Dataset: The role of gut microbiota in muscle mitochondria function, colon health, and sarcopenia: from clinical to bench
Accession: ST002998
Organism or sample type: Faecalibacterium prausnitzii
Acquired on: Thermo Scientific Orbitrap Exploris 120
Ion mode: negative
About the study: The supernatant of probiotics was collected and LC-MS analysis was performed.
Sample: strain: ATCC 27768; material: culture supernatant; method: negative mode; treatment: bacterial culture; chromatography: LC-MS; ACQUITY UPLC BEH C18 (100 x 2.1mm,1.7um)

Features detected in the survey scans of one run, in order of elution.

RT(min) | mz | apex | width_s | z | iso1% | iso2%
0.12 | 256.2 | 1.2e5 | 6 | - | - | -
0.14 | 283.3 | 3.7e5 | 6 | - | - | -
0.21 | 288.7 | 7.2e5 | 3 | - | - | -
0.21 | 666.1 | 6.0e5 | 2 | - | - | -
0.21 | 286.7 | 5.5e5 | 2 | - | - | -
0.21 | 284.7 | 4.5e5 | 3 | - | - | -
0.21 | 282.7 | 4.0e5 | 3 | - | - | -
0.21 | 116.9 | 2.8e5 | 3 | - | - | -
0.22 | 255.0 | 3.7e5 | 4 | - | - | -
0.23 | 377.1 | 2.4e6 | 3 | - | - | -
0.23 | 231.0 | 2.3e6 | 3 | - | - | -
0.23 | 277.0 | 9.4e5 | 3 | - | - | -
0.23 | 246.9 | 6.8e5 | 4 | - | - | -
0.23 | 371.1 | 5.9e5 | 3 | - | - | -
0.23 | 351.1 | 5.3e5 | 3 | - | - | -
0.23 | 191.0 | 4.4e5 | 5 | - | - | -
0.23 | 357.1 | 4.3e5 | 3 | - | - | -
0.23 | 273.0 | 2.9e5 | 4 | - | - | -
0.23 | 131.0 | 2.7e5 | 5 | - | - | -
0.23 | 79.9 | 2.6e5 | 3 | - | - | -
0.23 | 109.0 | 1.9e5 | 4 | - | - | -
0.25 | 321.0 | 2.6e6 | 3 | - | - | -
0.25 | 153.0 | 1.1e6 | 3 | - | - | -
0.25 | 353.2 | 1.0e6 | 4 | - | - | -
0.25 | 107.1 | 6.8e5 | 3 | - | - | -
0.25 | 381.2 | 6.4e5 | 3 | - | - | -
0.25 | 465.3 | 4.6e5 | 3 | - | - | -
0.25 | 367.2 | 3.8e5 | 3 | - | - | -
0.25 | 220.9 | 2.1e5 | 4 | - | - | -
0.26 | 186.0 | 2.5e6 | 3 | - | - | -
0.26 | 230.0 | 1.5e6 | 4 | - | - | -
0.26 | 337.2 | 1.0e6 | 4 | 1 | 35 | -
0.26 | 307.1 | 7.9e5 | 3 | - | - | -
0.26 | 665.4 | 7.2e5 | 3 | - | - | -
0.26 | 407.2 | 6.1e5 | 2 | - | - | -
0.26 | 185.0 | 6.0e5 | 4 | - | - | -
0.26 | 397.2 | 5.1e5 | 3 | 1 | 35 | -
0.26 | 417.2 | 5.1e5 | 3 | - | - | -
0.26 | 673.4 | 4.4e5 | 2 | - | - | -
0.26 | 421.2 | 4.1e5 | 3 | - | - | -
0.26 | 271.0 | 2.9e5 | 3 | - | - | -
0.27 | 126.9 | 1.3e6 | 3 | - | - | -
0.27 | 183.0 | 1.1e6 | 3 | - | - | -
0.27 | 283.1 | 9.1e5 | 4 | - | - | -
0.27 | 323.1 | 7.5e5 | 4 | - | - | -
0.27 | 233.0 | 7.0e5 | 4 | - | - | -
0.27 | 393.2 | 6.8e5 | 3 | - | - | -
0.27 | 609.4 | 4.6e5 | 2 | - | - | -
0.27 | 199.0 | 3.2e5 | 5 | - | - | -
0.27 | 379.2 | 3.2e5 | 3 | - | - | -
0.28 | 165.0 | 2.5e6 | 4 | - | - | -
0.28 | 337.0 | 2.3e6 | 4 | 1 | 16 | -
0.28 | 91.0 | 6.8e5 | 2 | - | - | -
0.28 | 129.0 | 5.8e5 | 5 | - | - | -
0.28 | 331.1 | 2.5e5 | 6 | - | - | -
0.28 | 104.0 | 1.9e5 | 5 | - | - | -
0.28 | 356.0 | 1.6e5 | 6 | - | - | -
0.29 | 229.1 | 2.6e6 | 3 | - | - | -
0.29 | 223.0 | 2.4e6 | 3 | - | - | -
0.29 | 194.0 | 1.3e6 | 3 | - | - | -
0.29 | 321.2 | 1.1e6 | 2 | - | - | -
0.29 | 119.0 | 8.5e5 | 3 | - | - | -
0.29 | 97.0 | 7.1e5 | 7 | - | - | -
0.29 | 190.1 | 6.3e5 | 3 | - | - | -
0.29 | 281.0 | 5.3e5 | 3 | - | - | -
0.29 | 202.0 | 2.9e5 | 6 | - | - | -
0.29 | 77.0 | 2.1e5 | 9 | - | - | -
0.30 | 128.1 | 1.9e6 | 3 | - | - | -
0.30 | 175.0 | 1.5e6 | 3 | - | - | -
0.30 | 237.1 | 6.1e5 | 2 | - | - | -
0.30 | 257.1 | 5.8e5 | 3 | - | - | -
0.30 | 204.0 | 5.4e5 | 3 | - | - | -
0.31 | 87.0 | 2.2e6 | 3 | - | - | -
0.31 | 258.0 | 2.0e6 | 3 | - | - | -
0.31 | 207.0 | 1.2e6 | 4 | - | - | -
0.31 | 83.0 | 1.2e6 | 3 | - | - | -
0.31 | 251.1 | 1.0e6 | 3 | - | - | -
0.31 | 389.2 | 2.1e5 | 3 | - | - | -
0.32 | 121.0 | 2.7e6 | 3 | - | - | -
0.32 | 180.1 | 2.3e6 | 3 | - | - | -
0.32 | 151.0 | 1.8e6 | 3 | - | - | -
0.32 | 248.1 | 1.7e6 | 3 | - | - | -
0.32 | 172.1 | 1.4e6 | 3 | - | - | -
0.32 | 214.1 | 1.3e6 | 2 | - | - | -
0.32 | 164.1 | 1.3e6 | 5 | - | - | -
0.32 | 140.0 | 1.2e6 | 3 | - | - | -
0.32 | 198.1 | 1.1e6 | 2 | - | - | -
0.32 | 206.1 | 9.9e5 | 2 | - | - | -
0.32 | 278.1 | 9.9e5 | 3 | - | - | -
0.32 | 135.0 | 9.9e5 | 3 | - | - | -
0.32 | 351.2 | 9.8e5 | 5 | - | - | -
0.32 | 174.0 | 9.1e5 | 3 | - | - | -
0.32 | 139.0 | 6.8e5 | 12 | - | - | -
0.32 | 279.2 | 6.5e5 | 4 | - | - | -
0.32 | 122.1 | 5.7e5 | 3 | - | - | -
0.32 | 333.1 | 5.3e5 | 2 | - | - | -
0.32 | 213.0 | 5.3e5 | 8 | - | - | -
0.32 | 253.2 | 5.2e5 | 4 | - | - | -
0.32 | 241.2 | 5.1e5 | 2 | - | - | -
0.32 | 337.2 | 4.7e5 | 2 | - | - | -
